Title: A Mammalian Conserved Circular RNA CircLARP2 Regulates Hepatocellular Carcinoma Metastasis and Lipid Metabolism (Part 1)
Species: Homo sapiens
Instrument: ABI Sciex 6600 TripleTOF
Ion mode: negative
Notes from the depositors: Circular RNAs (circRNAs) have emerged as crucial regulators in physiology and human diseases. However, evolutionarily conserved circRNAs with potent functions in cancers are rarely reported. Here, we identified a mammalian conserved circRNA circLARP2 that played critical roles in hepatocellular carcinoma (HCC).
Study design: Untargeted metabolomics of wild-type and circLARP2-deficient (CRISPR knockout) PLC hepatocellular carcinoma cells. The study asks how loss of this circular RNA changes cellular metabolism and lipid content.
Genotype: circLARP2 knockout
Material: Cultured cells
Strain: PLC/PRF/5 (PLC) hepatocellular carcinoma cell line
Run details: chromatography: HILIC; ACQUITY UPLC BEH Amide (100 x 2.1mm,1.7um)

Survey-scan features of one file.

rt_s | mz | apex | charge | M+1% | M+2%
198 | 206.080 | 3.3e3 | - | - | -
198 | 895.537 | 2.4e3 | 1 | 63 | -
198 | 916.601 | 2.0e3 | - | - | -
198 | 882.771 | 1.6e3 | - | - | -
198 | 989.535 | 1.5e3 | 1 | 59 | 40
198 | 843.537 | 1.1e3 | - | - | -
198 | 933.535 | 1.1e3 | - | - | -
198 | 596.398 | 3.6e3 | - | - | -
198 | 318.088 | 3.4e3 | 1 | 23 | 20
198 | 903.585 | 2.2e3 | - | - | -
198 | 785.518 | 1.2e3 | - | - | -
198 | 731.487 | 1.2e3 | - | - | -
199 | 855.504 | 8.0e3 | 1 | 50 | -
199 | 875.562 | 7.2e3 | 1 | 54 | 17
199 | 845.527 | 3.5e3 | 1 | 50 | -
199 | 412.281 | 2.1e3 | - | - | -
199 | 332.078 | 1.4e3 | - | - | -
199 | 918.545 | 1.3e3 | - | - | -
199 | 337.120 | 1.1e3 | - | - | -
200 | 713.473 | 5.7e3 | 1 | 45 | 50
200 | 758.498 | 5.2e3 | 1 | 42 | -
200 | 845.513 | 3.5e3 | 1 | 52 | -
200 | 917.523 | 1.9e3 | - | - | -
200 | 831.503 | 3.6e3 | - | - | -
200 | 784.513 | 2.4e3 | - | - | -
200 | 172.062 | 1.4e3 | - | - | -
201 | 786.531 | 9.6e3 | 1 | 44 | -
201 | 847.538 | 9.6e3 | 1 | 48 | 25
201 | 919.503 | 2.2e3 | - | - | -
201 | 154.061 | 2.0e3 | - | - | -
201 | 812.546 | 1.8e3 | - | - | -
201 | 374.176 | 1.8e3 | - | - | -
201 | 218.092 | 1.6e3 | - | - | -
201 | 673.482 | 1.5e3 | 1 | 34 | -
201 | 838.543 | 1.4e3 | - | - | -
201 | 330.094 | 1.4e3 | - | - | -
201 | 747.504 | 1.3e3 | - | - | -
201 | 774.525 | 1.1e3 | 1 | 36 | -
202 | 732.482 | 7.2e3 | 1 | 40 | -
202 | 819.501 | 1.5e3 | - | - | -
202 | 388.210 | 1.4e3 | - | - | -
202 | 268.799 | 1.0e3 | - | - | -
202 | 190.037 | 4.3e3 | 1 | 11 | -
202 | 298.069 | 2.7e3 | - | - | -
202 | 821.519 | 1.9e3 | - | - | -
202 | 901.547 | 1.6e3 | - | - | -
202 | 630.345 | 1.4e3 | - | - | -
202 | 820.521 | 1.3e3 | - | - | -
202 | 746.500 | 1.1e3 | - | - | -
203 | 206.082 | 9.0e3 | 1 | 14 | -
203 | 807.503 | 8.6e3 | 1 | 54 | 17
203 | 805.484 | 3.0e3 | - | - | -
203 | 220.064 | 2.3e3 | - | - | -
203 | 164.072 | 1.7e3 | - | - | -
203 | 158.119 | 1.4e3 | - | - | -
204 | 229.027 | 2.3e3 | - | - | -
204 | 186.114 | 1.4e3 | - | - | -
205 | 183.022 | 2.3e3 | - | - | -
205 | 228.104 | 1.1e3 | - | - | -
205 | 126.002 | 1.4e3 | - | - | -
207 | 350.119 | 6.3e3 | - | - | -
207 | 272.140 | 3.0e3 | - | - | -
208 | 197.095 | 1.7e3 | - | - | -
208 | 588.300 | 1.3e3 | - | - | -
208 | 543.138 | 1.2e3 | - | - | -
208 | 293.070 | 3.0e3 | 1 | 14 | -
208 | 231.080 | 2.2e3 | - | - | -
208 | 266.240 | 1.5e3 | - | - | -
209 | 483.315 | 1.8e3 | - | - | -
210 | 203.083 | 9.4e3 | 1 | 16 | -
210 | 192.065 | 5.5e3 | - | - | -
210 | 174.045 | 4.1e3 | - | - | -
210 | 358.179 | 3.1e3 | - | - | -
210 | 176.042 | 2.7e3 | - | - | -
210 | 201.102 | 2.6e3 | - | - | -
210 | 376.132 | 2.5e3 | - | - | -
210 | 74.024 | 1.9e3 | - | - | -
211 | 375.131 | 8.5e3 | 1 | 24 | -
211 | 183.040 | 3.1e3 | - | - | -
211 | 139.053 | 2.5e3 | - | - | -
211 | 299.985 | 1.1e3 | - | - | -
211 | 195.043 | 1.1e3 | - | - | -
212 | 295.074 | 2.2e3 | - | - | -
212 | 304.105 | 1.5e3 | - | - | -
212 | 188.092 | 1.1e3 | - | - | -
213 | 193.979 | 1.2e3 | - | - | -
213 | 303.976 | 1.0e3 | - | - | -
214 | 300.065 | 1.0e3 | - | - | -
214 | 462.988 | 1.1e3 | - | - | -
214 | 217.063 | 4.1e3 | 1 | 15 | -
214 | 312.095 | 2.8e3 | - | - | -
214 | 327.133 | 1.7e3 | - | - | -
214 | 266.805 | 1.7e3 | - | - | -
214 | 142.973 | 1.2e3 | - | - | -
214 | 99.928 | 1.0e3 | - | - | -
215 | 183.076 | 3.8e3 | - | - | -
215 | 543.141 | 2.1e3 | 1 | 37 | -
215 | 337.106 | 1.5e3 | - | - | -
215 | 172.060 | 1.1e3 | - | - | -
216 | 135.031 | 5.2e3 | 1 | 11 | -
216 | 217.067 | 3.9e3 | - | - | -
216 | 336.103 | 3.0e3 | - | - | -
216 | 370.047 | 1.2e3 | - | - | -
216 | 305.045 | 4.1e3 | - | - | -
216 | 514.281 | 3.1e3 | - | - | -
216 | 293.068 | 2.9e3 | 1 | 16 | -
216 | 272.140 | 2.0e3 | 1 | 20 | -
216 | 432.246 | 1.9e3 | - | - | -
216 | 355.986 | 1.5e3 | - | - | -
216 | 496.128 | 1.3e3 | - | - | -
216 | 885.547 | 1.1e3 | - | - | -
217 | 172.099 | 6.5e3 | 1 | 21 | -
217 | 350.116 | 2.9e3 | - | - | -
217 | 130.086 | 2.4e3 | - | - | -
217 | 512.266 | 1.6e3 | - | - | -
217 | 352.124 | 1.4e3 | - | - | -
217 | 227.103 | 1.2e3 | - | - | -
218 | 344.117 | 5.5e3 | - | - | -
218 | 560.278 | 3.7e3 | - | - | -
218 | 178.051 | 2.7e3 | - | - | -
218 | 391.115 | 2.0e3 | - | - | -
218 | 266.246 | 1.7e3 | - | - | -
218 | 345.057 | 1.3e3 | - | - | -
218 | 261.092 | 2.1e3 | - | - | -
218 | 345.113 | 1.2e3 | - | - | -
219 | 243.171 | 2.2e3 | - | - | -
219 | 328.163 | 1.5e3 | - | - | -
219 | 344.165 | 1.5e3 | - | - | -
219 | 263.142 | 1.4e3 | - | - | -
220 | 517.990 | 1.4e3 | - | - | -
220 | 199.072 | 1.1e3 | - | - | -
221 | 457.117 | 9.4e3 | 1 | 22 | -
221 | 456.122 | 2.3e3 | - | - | -
221 | 390.167 | 1.3e3 | 1 | 22 | -
222 | 135.045 | 9.1e3 | 1 | 10 | -
222 | 405.063 | 7.7e3 | - | - | -
222 | 359.076 | 6.1e3 | 1 | 17 | -
222 | 561.134 | 2.7e3 | 1 | 26 | -
222 | 697.349 | 2.0e3 | 1 | 46 | -
222 | 285.026 | 1.6e3 | - | - | -
222 | 134.038 | 1.6e3 | - | - | -
222 | 560.142 | 1.3e3 | - | - | -
222 | 367.082 | 1.2e3 | - | - | -
222 | 1143.651 | 1.1e3 | 1 | 62 | -
222 | 423.030 | 1.0e3 | - | - | -
222 | 301.984 | 1.8e3 | - | - | -
222 | 356.981 | 1.7e3 | - | - | -
222 | 329.482 | 1.6e3 | - | - | -
222 | 355.982 | 1.6e3 | - | - | -
222 | 408.987 | 1.3e3 | 3 | 40 | -
222 | 330.481 | 1.2e3 | - | - | -
222 | 475.072 | 1.0e3 | - | - | -
223 | 447.072 | 2.9e3 | - | - | -
223 | 328.222 | 2.9e3 | - | - | -
223 | 193.979 | 1.8e3 | - | - | -
223 | 248.977 | 1.3e3 | - | - | -
223 | 140.973 | 1.2e3 | - | - | -
223 | 358.200 | 1.1e3 | - | - | -
224 | 296.103 | 2.5e3 | 1 | 19 | -
224 | 542.322 | 2.0e3 | - | - | -
224 | 197.972 | 1.2e3 | - | - | -
225 | 382.487 | 1.3e3 | - | - | -
225 | 328.484 | 1.2e3 | - | - | -
225 | 266.090 | 2.9e3 | - | - | -
225 | 449.203 | 1.9e3 | 1 | 30 | -
225 | 148.863 | 1.8e3 | - | - | -
225 | 354.984 | 1.6e3 | - | - | -
225 | 355.989 | 1.5e3 | - | - | -
225 | 600.227 | 1.2e3 | - | - | -
226 | 419.228 | 5.6e3 | 1 | 35 | -
226 | 293.150 | 2.5e3 | - | - | -
226 | 142.051 | 2.2e3 | - | - | -
226 | 148.044 | 1.9e3 | - | - | -
227 | 631.313 | 2.2e3 | - | - | -
227 | 140.976 | 1.4e3 | - | - | -
227 | 442.132 | 1.4e3 | - | - | -
227 | 515.988 | 1.2e3 | 1 | 51 | -
227 | 407.989 | 1.1e3 | - | - | -
228 | 195.976 | 2.2e3 | - | - | -
228 | 263.102 | 1.8e3 | - | - | -
228 | 409.984 | 1.8e3 | - | - | -
228 | 303.981 | 1.7e3 | - | - | -
228 | 462.991 | 1.5e3 | - | - | -
228 | 464.989 | 1.3e3 | - | - | -
228 | 490.488 | 1.2e3 | - | - | -
228 | 176.039 | 1.0e3 | - | - | -
228 | 296.163 | 7.1e3 | - | - | -
228 | 229.152 | 3.6e3 | - | - | -
228 | 301.982 | 1.6e3 | - | - | -
228 | 142.972 | 1.6e3 | - | - | -
229 | 275.103 | 6.9e3 | - | - | -
229 | 208.097 | 5.7e3 | - | - | -
229 | 332.147 | 5.2e3 | - | - | -
229 | 221.386 | 2.2e3 | - | - | -
229 | 82.954 | 1.6e3 | - | - | -
229 | 346.141 | 1.2e3 | - | - | -
229 | 334.175 | 1.2e3 | - | - | -
230 | 169.062 | 9.1e3 | - | - | -
230 | 163.040 | 6.1e3 | - | - | -
230 | 234.080 | 5.7e3 | - | - | -
